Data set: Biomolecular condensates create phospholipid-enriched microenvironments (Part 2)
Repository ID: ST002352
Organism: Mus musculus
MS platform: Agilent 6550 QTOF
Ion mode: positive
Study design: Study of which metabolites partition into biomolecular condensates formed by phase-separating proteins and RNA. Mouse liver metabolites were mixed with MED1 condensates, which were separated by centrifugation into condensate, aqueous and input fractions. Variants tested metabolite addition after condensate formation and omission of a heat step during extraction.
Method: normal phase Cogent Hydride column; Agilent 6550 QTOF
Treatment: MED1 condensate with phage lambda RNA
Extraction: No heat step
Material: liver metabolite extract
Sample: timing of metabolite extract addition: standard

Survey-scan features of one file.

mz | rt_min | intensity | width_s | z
281.2 | 1.01 | 2.0e4 | 20 | -
261.2 | 1.01 | 8.2e3 | 18 | -
413.4 | 1.03 | 1.7e4 | 4 | -
179.1 | 1.03 | 9.7e3 | 42 | -
358.3 | 1.03 | 9.5e3 | 42 | -
303.2 | 1.03 | 9.1e3 | 38 | -
212.1 | 1.03 | 7.8e3 | 9 | -
930.2 | 1.04 | 1.2e4 | 12 | -
902.2 | 1.04 | 1.1e4 | 7 | -
925.2 | 1.04 | 1.1e4 | 8 | -
954.1 | 1.04 | 1.0e4 | 9 | -
614.5 | 1.04 | 1.0e4 | 45 | -
90.1 | 1.04 | 9.8e3 | 6 | -
679.1 | 1.04 | 8.6e3 | 8 | -
376.3 | 1.06 | 1.2e4 | 4 | -
354.3 | 1.06 | 1.0e4 | 52 | -
235.2 | 1.06 | 9.8e3 | 20 | -
189.1 | 1.08 | 1.4e4 | 13 | -
460.3 | 1.08 | 1.0e4 | 22 | -
319.2 | 1.08 | 9.3e3 | 22 | -
567.0 | 1.08 | 7.4e3 | 8 | -
386.3 | 1.09 | 3.0e4 | 17 | 1
265.2 | 1.09 | 2.0e4 | 17 | -
213.1 | 1.09 | 1.9e4 | 42 | -
433.2 | 1.09 | 1.9e4 | 40 | -
884.5 | 1.09 | 1.4e4 | 4 | -
100.1 | 1.09 | 1.4e4 | 44 | -
142.1 | 1.09 | 1.2e4 | 41 | -
496.4 | 1.09 | 1.2e4 | 30 | -
165.1 | 1.09 | 1.2e4 | 42 | -
221.1 | 1.09 | 1.1e4 | 6 | -
510.5 | 1.09 | 8.4e3 | 31 | -
225.1 | 1.11 | 3.0e4 | 35 | -
531.3 | 1.11 | 3.0e4 | 8 | -
288.2 | 1.11 | 2.9e4 | 41 | -
385.3 | 1.11 | 2.9e4 | 7 | -
385.3 | 1.11 | 2.6e4 | 7 | -
315.2 | 1.11 | 2.5e4 | 42 | -
416.3 | 1.11 | 2.5e4 | 43 | -
413.4 | 1.11 | 1.9e4 | 5 | -
335.2 | 1.11 | 1.5e4 | 24 | -
183.1 | 1.11 | 1.5e4 | 42 | -
302.2 | 1.11 | 1.3e4 | 45 | -
358.3 | 1.11 | 1.3e4 | 12 | -
456.4 | 1.11 | 1.3e4 | 44 | -
348.2 | 1.11 | 1.3e4 | 12 | -
275.2 | 1.11 | 1.2e4 | 11 | -
812.3 | 1.11 | 1.2e4 | 5 | -
345.3 | 1.11 | 1.1e4 | 23 | -
135.1 | 1.11 | 1.1e4 | 17 | -
292.2 | 1.11 | 1.0e4 | 10 | -
387.3 | 1.11 | 9.3e3 | 19 | -
321.3 | 1.11 | 8.6e3 | 22 | -
240.2 | 1.11 | 8.3e3 | 11 | -
193.2 | 1.11 | 8.1e3 | 15 | -
318.2 | 1.13 | 3.0e4 | 41 | -
274.2 | 1.13 | 2.9e4 | 41 | -
202.1 | 1.13 | 2.2e4 | 17 | -
241.1 | 1.13 | 1.9e4 | 43 | -
311.2 | 1.13 | 1.8e4 | 41 | -
284.2 | 1.13 | 1.7e4 | 40 | -
309.3 | 1.13 | 1.6e4 | 41 | -
312.3 | 1.13 | 1.5e4 | 43 | -
230.1 | 1.13 | 1.5e4 | 42 | -
274.2 | 1.13 | 1.4e4 | 45 | -
312.3 | 1.13 | 1.3e4 | 42 | -
207.1 | 1.13 | 1.3e4 | 41 | -
347.3 | 1.13 | 1.1e4 | 18 | -
389.3 | 1.13 | 1.0e4 | 25 | -
330.2 | 1.13 | 1.0e4 | 38 | -
398.4 | 1.13 | 9.0e3 | 11 | -
486.4 | 1.13 | 7.1e3 | 10 | -
400.3 | 1.14 | 2.7e4 | 42 | 1
197.2 | 1.14 | 2.2e4 | 42 | -
227.1 | 1.14 | 2.2e4 | 41 | -
304.2 | 1.14 | 2.1e4 | 41 | -
482.4 | 1.14 | 1.9e4 | 22 | -
426.4 | 1.14 | 1.6e4 | 25 | -
458.4 | 1.14 | 1.3e4 | 48 | -
239.1 | 1.14 | 1.3e4 | 41 | -
201.2 | 1.14 | 1.1e4 | 24 | -
310.2 | 1.14 | 8.0e3 | 7 | -
196.1 | 1.14 | 7.7e3 | 8 | -
369.3 | 1.16 | 3.3e4 | 43 | 1
383.3 | 1.16 | 2.8e4 | 43 | -
253.2 | 1.16 | 2.8e4 | 42 | -
273.2 | 1.16 | 2.6e4 | 41 | -
281.2 | 1.16 | 2.1e4 | 26 | -
428.4 | 1.16 | 1.8e4 | 17 | -
155.1 | 1.16 | 1.7e4 | 14 | -
344.3 | 1.16 | 1.5e4 | 17 | -
390.3 | 1.16 | 1.2e4 | 39 | -
277.2 | 1.16 | 9.7e3 | 32 | -
247.2 | 1.16 | 9.0e3 | 21 | -
114.1 | 1.16 | 8.9e3 | 11 | -
127.1 | 1.16 | 8.7e3 | 24 | -
207.2 | 1.16 | 8.0e3 | 8 | -
272.2 | 1.18 | 3.2e4 | 36 | -
225.2 | 1.18 | 3.2e4 | 18 | 1
244.2 | 1.18 | 3.0e4 | 40 | -
301.2 | 1.18 | 2.9e4 | 42 | -
230.2 | 1.18 | 2.8e4 | 40 | -
267.2 | 1.18 | 2.4e4 | 41 | -
185.1 | 1.18 | 2.2e4 | 41 | -
199.1 | 1.18 | 2.1e4 | 41 | -
425.4 | 1.18 | 2.0e4 | 42 | -
265.2 | 1.18 | 2.0e4 | 6 | -
367.4 | 1.18 | 1.9e4 | 10 | -
439.4 | 1.18 | 1.9e4 | 43 | -
337.3 | 1.18 | 1.8e4 | 27 | -
300.3 | 1.18 | 1.7e4 | 25 | -
323.3 | 1.18 | 1.5e4 | 41 | -
253.1 | 1.18 | 1.5e4 | 41 | -
383.0 | 1.18 | 1.4e4 | 14 | -
306.2 | 1.18 | 1.1e4 | 25 | -
455.4 | 1.18 | 1.0e4 | 34 | -
153.1 | 1.18 | 9.4e3 | 13 | -
143.1 | 1.18 | 9.1e3 | 13 | -
383.4 | 1.19 | 3.3e4 | 42 | 1
167.1 | 1.19 | 3.2e4 | 14 | -
259.2 | 1.19 | 3.1e4 | 41 | -
258.2 | 1.19 | 2.9e4 | 41 | -
225.2 | 1.19 | 2.9e4 | 7 | -
183.1 | 1.19 | 2.9e4 | 41 | -
215.1 | 1.19 | 2.7e4 | 41 | -
385.3 | 1.19 | 2.6e4 | 8 | -
267.2 | 1.19 | 2.5e4 | 42 | -
169.1 | 1.19 | 2.3e4 | 41 | -
411.4 | 1.19 | 2.3e4 | 23 | 1
398.4 | 1.19 | 2.3e4 | 43 | -
399.3 | 1.19 | 2.2e4 | 12 | 1
137.1 | 1.19 | 2.0e4 | 15 | -
121.1 | 1.19 | 1.8e4 | 40 | -
395.4 | 1.19 | 1.8e4 | 20 | -
279.2 | 1.19 | 1.7e4 | 16 | -
326.3 | 1.19 | 1.4e4 | 43 | -
244.2 | 1.19 | 1.4e4 | 42 | -
334.2 | 1.19 | 1.3e4 | 29 | -
288.2 | 1.19 | 1.2e4 | 42 | -
372.3 | 1.19 | 1.2e4 | 16 | -
468.4 | 1.19 | 1.1e4 | 42 | -
365.3 | 1.19 | 1.1e4 | 22 | -
404.3 | 1.19 | 1.1e4 | 38 | -
91.1 | 1.19 | 9.6e3 | 17 | -
149.1 | 1.19 | 9.4e3 | 23 | -
101.1 | 1.19 | 9.3e3 | 14 | -
173.1 | 1.19 | 8.9e3 | 41 | -
161.1 | 1.19 | 8.1e3 | 8 | -
356.3 | 1.21 | 3.2e4 | 43 | -
216.2 | 1.21 | 2.7e4 | 40 | -
197.1 | 1.21 | 2.7e4 | 41 | -
414.4 | 1.21 | 2.3e4 | 11 | -
397.3 | 1.21 | 2.3e4 | 43 | -
413.4 | 1.21 | 1.9e4 | 9 | -
153.1 | 1.21 | 1.9e4 | 17 | -
242.2 | 1.21 | 1.6e4 | 43 | -
218.1 | 1.21 | 1.5e4 | 41 | -
119.1 | 1.21 | 1.5e4 | 42 | -
362.3 | 1.21 | 1.5e4 | 7 | -
260.2 | 1.21 | 1.4e4 | 42 | -
209.1 | 1.21 | 1.4e4 | 43 | -
171.1 | 1.21 | 1.3e4 | 40 | -
141.1 | 1.21 | 1.3e4 | 44 | -
323.3 | 1.21 | 1.3e4 | 17 | -
223.1 | 1.21 | 1.2e4 | 41 | -
481.5 | 1.21 | 1.1e4 | 15 | -
309.2 | 1.21 | 9.6e3 | 40 | -
403.3 | 1.21 | 9.5e3 | 30 | -
157.1 | 1.21 | 9.5e3 | 14 | -
159.1 | 1.21 | 8.7e3 | 14 | -
211.2 | 1.21 | 8.1e3 | 9 | -
273.2 | 1.23 | 3.2e4 | 36 | -
253.2 | 1.23 | 3.0e4 | 41 | 1
239.2 | 1.23 | 2.9e4 | 41 | -
95.1 | 1.23 | 2.8e4 | 41 | -
345.1 | 1.23 | 2.7e4 | 14 | -
397.4 | 1.23 | 2.7e4 | 42 | -
232.2 | 1.23 | 2.7e4 | 41 | -
237.2 | 1.23 | 2.7e4 | 41 | -
367.3 | 1.23 | 2.6e4 | 42 | 1
111.0 | 1.23 | 2.6e4 | 41 | -
97.1 | 1.23 | 2.6e4 | 42 | -
381.3 | 1.23 | 2.5e4 | 43 | -
109.1 | 1.23 | 2.5e4 | 25 | -
251.2 | 1.23 | 2.4e4 | 23 | -
259.2 | 1.23 | 2.4e4 | 44 | -
329.2 | 1.23 | 2.2e4 | 42 | -
430.4 | 1.23 | 2.1e4 | 43 | -
179.1 | 1.23 | 2.0e4 | 44 | -
517.3 | 1.23 | 1.9e4 | 8 | -
816.4 | 1.23 | 1.7e4 | 8 | -
538.3 | 1.23 | 1.6e4 | 8 | -
165.1 | 1.23 | 1.6e4 | 40 | -
372.2 | 1.23 | 1.5e4 | 43 | -
290.2 | 1.23 | 1.4e4 | 40 | -
409.4 | 1.23 | 1.4e4 | 42 | -
483.4 | 1.23 | 1.4e4 | 29 | -
151.1 | 1.23 | 1.4e4 | 43 | -
845.3 | 1.23 | 1.3e4 | 5 | -
166.1 | 1.23 | 1.3e4 | 42 | -
265.1 | 1.23 | 1.3e4 | 42 | -
320.2 | 1.23 | 1.2e4 | 39 | -
437.4 | 1.23 | 1.1e4 | 45 | -
115.1 | 1.23 | 1.1e4 | 49 | -
495.5 | 1.23 | 1.1e4 | 37 | -
373.3 | 1.23 | 1.0e4 | 21 | -
231.2 | 1.23 | 1.0e4 | 45 | -
750.3 | 1.23 | 1.0e4 | 4 | -
157.1 | 1.23 | 1.0e4 | 6 | -
509.5 | 1.23 | 9.9e3 | 25 | -
482.5 | 1.23 | 9.7e3 | 19 | -
254.2 | 1.23 | 9.3e3 | 22 | -
451.5 | 1.23 | 8.8e3 | 15 | -
418.3 | 1.23 | 8.1e3 | 4 | -
496.5 | 1.23 | 8.0e3 | 17 | -
453.4 | 1.24 | 1.5e4 | 42 | -
258.2 | 1.24 | 1.4e4 | 46 | -
163.1 | 1.24 | 1.1e4 | 26 | -
359.3 | 1.24 | 1.1e4 | 19 | -
469.4 | 1.24 | 8.9e3 | 10 | -
901.3 | 1.28 | 2.7e4 | 7 | -
219.2 | 1.28 | 1.4e4 | 8 | -
711.3 | 1.28 | 1.1e4 | 4 | -
773.6 | 1.28 | 1.1e4 | 4 | -
31.6 | 1.31 | 3.2e4 | 5 | -
1342.9 | 1.31 | 3.0e4 | 5 | 1
31.4 | 1.31 | 2.7e4 | 4 | -
101.7 | 1.31 | 2.2e4 | 4 | -
31.7 | 1.31 | 1.9e4 | 4 | -
607.4 | 1.31 | 1.1e4 | 4 | -
1355.5 | 1.31 | 1.1e4 | 4 | -
102.0 | 1.31 | 1.1e4 | 46 | -
1356.0 | 1.31 | 1.0e4 | 4 | -
1201.4 | 1.31 | 9.7e3 | 5 | 1
475.3 | 1.32 | 2.1e4 | 6 | -
586.4 | 1.32 | 1.9e4 | 7 | -
913.4 | 1.32 | 9.0e3 | 4 | -
912.9 | 1.32 | 6.6e3 | 4 | -
474.3 | 1.34 | 3.1e4 | 5 | -
923.3 | 1.34 | 3.0e4 | 9 | 1
1152.4 | 1.34 | 2.5e4 | 9 | 1
569.4 | 1.34 | 1.4e4 | 5 | -
604.5 | 1.34 | 1.3e4 | 4 | -
695.4 | 1.34 | 1.2e4 | 8 | -
335.3 | 1.34 | 9.0e3 | 5 | -
569.4 | 1.34 | 8.0e3 | 5 | -
281.2 | 1.36 | 3.2e4 | 4 | -
327.3 | 1.36 | 3.2e4 | 6 | -
353.3 | 1.36 | 3.1e4 | 6 | -
381.3 | 1.36 | 2.9e4 | 6 | 1
367.3 | 1.36 | 2.6e4 | 5 | -
358.3 | 1.36 | 2.5e4 | 9 | -
409.4 | 1.36 | 1.7e4 | 5 | -
583.4 | 1.36 | 1.6e4 | 4 | -
423.4 | 1.36 | 1.5e4 | 4 | -
428.4 | 1.36 | 1.5e4 | 4 | -
427.4 | 1.36 | 1.4e4 | 6 | -
442.4 | 1.36 | 1.4e4 | 4 | -
456.4 | 1.36 | 1.2e4 | 4 | -
381.4 | 1.36 | 1.2e4 | 4 | -
465.4 | 1.36 | 9.3e3 | 19 | -
279.2 | 1.38 | 3.2e4 | 4 | -
91.1 | 1.38 | 2.9e4 | 7 | -
342.3 | 1.38 | 2.6e4 | 4 | -
205.1 | 1.38 | 2.4e4 | 4 | -
279.2 | 1.38 | 2.3e4 | 4 | -
483.3 | 1.38 | 2.1e4 | 5 | -
221.1 | 1.38 | 1.9e4 | 4 | -
414.4 | 1.38 | 1.9e4 | 11 | -
309.2 | 1.38 | 1.9e4 | 5 | -
316.2 | 1.38 | 1.9e4 | 4 | -
223.2 | 1.38 | 1.8e4 | 10 | -
351.2 | 1.38 | 1.8e4 | 5 | -
309.3 | 1.38 | 1.6e4 | 5 | -
267.2 | 1.38 | 1.5e4 | 4 | -
239.2 | 1.38 | 1.4e4 | 4 | -
472.3 | 1.38 | 1.4e4 | 4 | -
365.3 | 1.38 | 1.4e4 | 4 | -
251.1 | 1.38 | 1.4e4 | 4 | -
384.3 | 1.38 | 1.2e4 | 5 | -
349.3 | 1.38 | 8.5e3 | 4 | -
401.3 | 1.38 | 7.3e3 | 4 | -
149.1 | 1.39 | 2.8e4 | 15 | -
319.2 | 1.39 | 2.1e4 | 3 | -
437.3 | 1.39 | 1.7e4 | 4 | -
427.2 | 1.43 | 2.7e4 | 11 | -
425.3 | 1.44 | 2.8e4 | 7 | -
703.7 | 1.44 | 2.7e4 | 6 | -
696.2 | 1.44 | 2.5e4 | 5 | -
398.3 | 1.44 | 2.4e4 | 8 | -
323.2 | 1.46 | 1.9e4 | 19 | -
274.2 | 1.47 | 3.2e4 | 14 | -
175.1 | 1.47 | 3.1e4 | 14 | -
399.3 | 1.47 | 3.1e4 | 8 | -
321.3 | 1.47 | 3.1e4 | 10 | -
295.2 | 1.47 | 2.7e4 | 14 | -
335.3 | 1.47 | 2.5e4 | 4 | -
380.3 | 1.47 | 2.4e4 | 7 | -
267.2 | 1.47 | 2.4e4 | 23 | -
511.2 | 1.47 | 1.9e4 | 5 | -
1000.8 | 1.47 | 1.8e4 | 6 | -
107.1 | 1.47 | 1.7e4 | 14 | -
311.2 | 1.49 | 2.8e4 | 14 | -
501.3 | 1.49 | 1.7e4 | 11 | -
346.2 | 1.49 | 1.3e4 | 9 | -
266.2 | 1.51 | 3.2e4 | 8 | -
667.6 | 1.51 | 3.1e4 | 5 | -
216.2 | 1.51 | 2.6e4 | 7 | -
267.2 | 1.51 | 2.4e4 | 13 | -
619.6 | 1.51 | 2.0e4 | 5 | -
595.5 | 1.51 | 1.8e4 | 14 | -
398.3 | 1.51 | 1.5e4 | 8 | -
251.2 | 1.51 | 1.5e4 | 7 | -
396.3 | 1.51 | 1.5e4 | 6 | -
621.6 | 1.51 | 1.3e4 | 5 | -
324.3 | 1.52 | 3.0e4 | 5 | -
121.1 | 1.52 | 2.2e4 | 8 | -
123.1 | 1.52 | 1.9e4 | 22 | -
125.1 | 1.52 | 1.7e4 | 7 | -
357.3 | 1.52 | 1.7e4 | 13 | -
425.3 | 1.52 | 1.7e4 | 8 | -
184.2 | 1.52 | 1.6e4 | 8 | -
356.3 | 1.52 | 1.5e4 | 12 | -
135.1 | 1.52 | 1.5e4 | 12 | -
202.1 | 1.52 | 1.4e4 | 12 | -
135.1 | 1.52 | 1.4e4 | 6 | -
332.2 | 1.52 | 1.4e4 | 10 | -
309.2 | 1.52 | 1.3e4 | 12 | -
93.1 | 1.52 | 1.3e4 | 12 | -
249.2 | 1.52 | 1.1e4 | 7 | -
722.5 | 1.52 | 9.6e3 | 4 | -
308.2 | 1.54 | 3.1e4 | 9 | -
342.3 | 1.54 | 2.6e4 | 8 | -
155.1 | 1.54 | 2.4e4 | 14 | -
384.3 | 1.54 | 2.2e4 | 12 | -
358.3 | 1.54 | 1.9e4 | 5 | -
416.3 | 1.54 | 1.6e4 | 14 | -
392.3 | 1.54 | 1.6e4 | 10 | -
288.2 | 1.54 | 1.5e4 | 13 | -
301.2 | 1.54 | 1.5e4 | 14 | -
399.4 | 1.54 | 1.3e4 | 12 | -
177.1 | 1.54 | 1.3e4 | 12 | -
442.4 | 1.54 | 1.3e4 | 9 | -
221.1 | 1.54 | 1.1e4 | 11 | -
167.1 | 1.54 | 1.1e4 | 7 | -
375.3 | 1.54 | 1.1e4 | 4 | -
161.1 | 1.54 | 1.1e4 | 12 | -
356.3 | 1.56 | 3.0e4 | 11 | -
137.1 | 1.56 | 2.6e4 | 14 | -
238.2 | 1.56 | 2.4e4 | 6 | -
253.2 | 1.56 | 2.3e4 | 14 | -
312.3 | 1.56 | 2.2e4 | 13 | -
301.2 | 1.56 | 2.1e4 | 11 | -
417.3 | 1.56 | 1.8e4 | 12 | -
259.2 | 1.56 | 1.7e4 | 14 | -
139.1 | 1.56 | 1.7e4 | 13 | -
426.4 | 1.56 | 1.6e4 | 11 | -
265.2 | 1.56 | 1.5e4 | 12 | -
322.3 | 1.56 | 1.5e4 | 5 | -
329.2 | 1.56 | 1.4e4 | 12 | -
332.3 | 1.56 | 1.3e4 | 12 | -
647.5 | 1.56 | 1.3e4 | 8 | -
221.2 | 1.56 | 1.2e4 | 5 | -
191.2 | 1.56 | 1.2e4 | 6 | -
304.2 | 1.56 | 1.1e4 | 11 | -
169.1 | 1.56 | 1.1e4 | 12 | -
270.2 | 1.57 | 3.0e4 | 9 | -
395.4 | 1.57 | 2.9e4 | 8 | -
330.3 | 1.57 | 2.7e4 | 6 | -
223.2 | 1.57 | 2.6e4 | 56 | -
329.3 | 1.57 | 2.6e4 | 15 | -
131.1 | 1.57 | 2.5e4 | 14 | -
377.3 | 1.57 | 2.5e4 | 6 | -
279.2 | 1.57 | 2.5e4 | 9 | -
237.2 | 1.57 | 2.4e4 | 12 | -
253.2 | 1.57 | 2.4e4 | 18 | -
401.3 | 1.57 | 2.4e4 | 6 | -
290.2 | 1.57 | 2.3e4 | 7 | -
294.2 | 1.57 | 2.3e4 | 9 | -
351.2 | 1.57 | 2.1e4 | 14 | -
400.3 | 1.57 | 2.0e4 | 14 | -
329.2 | 1.57 | 2.0e4 | 10 | -
316.2 | 1.57 | 1.9e4 | 13 | -
383.3 | 1.57 | 1.9e4 | 14 | -
287.2 | 1.57 | 1.9e4 | 13 | -
318.2 | 1.57 | 1.8e4 | 11 | -
267.2 | 1.57 | 1.8e4 | 13 | -
141.1 | 1.57 | 1.8e4 | 15 | -
287.2 | 1.57 | 1.7e4 | 13 | -
115.1 | 1.57 | 1.7e4 | 13 | -
398.3 | 1.57 | 1.7e4 | 13 | -
414.4 | 1.57 | 1.7e4 | 6 | -
721.6 | 1.57 | 1.7e4 | 7 | -
403.2 | 1.57 | 1.6e4 | 8 | -
397.3 | 1.57 | 1.5e4 | 13 | -
288.2 | 1.57 | 1.5e4 | 9 | -
101.1 | 1.57 | 1.4e4 | 13 | -
259.2 | 1.57 | 1.4e4 | 9 | -
274.2 | 1.57 | 1.4e4 | 13 | -
302.2 | 1.57 | 1.4e4 | 13 | -
